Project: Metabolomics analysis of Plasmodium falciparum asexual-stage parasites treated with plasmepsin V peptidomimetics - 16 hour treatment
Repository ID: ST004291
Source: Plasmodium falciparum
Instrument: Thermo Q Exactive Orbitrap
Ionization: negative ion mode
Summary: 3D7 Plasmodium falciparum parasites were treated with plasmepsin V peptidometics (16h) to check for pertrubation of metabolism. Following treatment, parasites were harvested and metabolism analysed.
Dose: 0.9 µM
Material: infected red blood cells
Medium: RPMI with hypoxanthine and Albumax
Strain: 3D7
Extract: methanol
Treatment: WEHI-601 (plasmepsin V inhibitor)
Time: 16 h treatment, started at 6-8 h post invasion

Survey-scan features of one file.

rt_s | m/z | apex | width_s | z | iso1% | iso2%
205 | 109.004 | 4.8e5 | 157 | - | - | -
214 | 332.174 | 6.2e5 | 12 | - | - | -
216 | 832.513 | 6.8e6 | 13 | 1 | 56 | -
216 | 747.519 | 3.6e6 | 12 | - | - | -
216 | 773.536 | 2.9e6 | 11 | 1 | 55 | -
216 | 775.550 | 2.5e6 | 11 | 1 | 51 | -
216 | 916.495 | 1.4e6 | 14 | 1 | 62 | -
216 | 771.520 | 1.4e6 | 13 | 1 | 56 | -
216 | 699.498 | 1.3e6 | 14 | 1 | 40 | -
216 | 418.776 | 1.1e6 | 11 | 2 | 56 | -
216 | 745.505 | 1.0e6 | 12 | 1 | 51 | -
216 | 831.502 | 9.4e5 | 14 | - | - | -
216 | 769.504 | 8.9e5 | 12 | 1 | 65 | -
216 | 797.530 | 8.8e5 | 13 | 1 | 50 | 26
216 | 740.499 | 8.3e5 | 9 | 1 | 25 | -
216 | 795.518 | 7.7e5 | 13 | - | - | -
216 | 725.510 | 6.4e5 | 13 | 1 | 21 | -
216 | 721.482 | 5.7e5 | 13 | 1 | 71 | -
216 | 1011.765 | 5.5e5 | 9 | 1 | 57 | -
216 | 767.489 | 4.6e5 | 7 | - | - | -
216 | 822.534 | 3.9e5 | 7 | - | - | -
216 | 907.533 | 3.6e5 | 6 | - | - | -
217 | 834.530 | 1.4e7 | 12 | 1 | 54 | -
217 | 836.547 | 1.3e7 | 12 | 1 | 47 | -
217 | 404.761 | 9.3e6 | 11 | 2 | 47 | -
217 | 858.528 | 2.1e6 | 13 | - | - | -
217 | 856.512 | 1.9e6 | 14 | - | - | -
217 | 403.753 | 1.5e6 | 10 | 2 | 50 | -
217 | 824.551 | 8.4e5 | 12 | 1 | 58 | -
217 | 695.467 | 8.4e5 | 13 | 1 | 53 | -
217 | 854.496 | 7.5e5 | 14 | 1 | 60 | -
217 | 360.237 | 7.1e5 | 11 | 2 | 44 | -
217 | 92.728 | 6.3e5 | 11 | - | - | -
217 | 92.952 | 6.3e5 | 12 | - | - | -
217 | 783.502 | 6.2e5 | 15 | - | - | -
217 | 749.526 | 5.7e5 | 12 | 1 | 25 | -
217 | 942.510 | 4.8e5 | 13 | - | - | -
217 | 938.478 | 4.6e5 | 14 | 1 | 61 | -
217 | 865.576 | 3.6e5 | 9 | - | - | -
218 | 393.769 | 1.9e6 | 12 | 2 | 60 | -
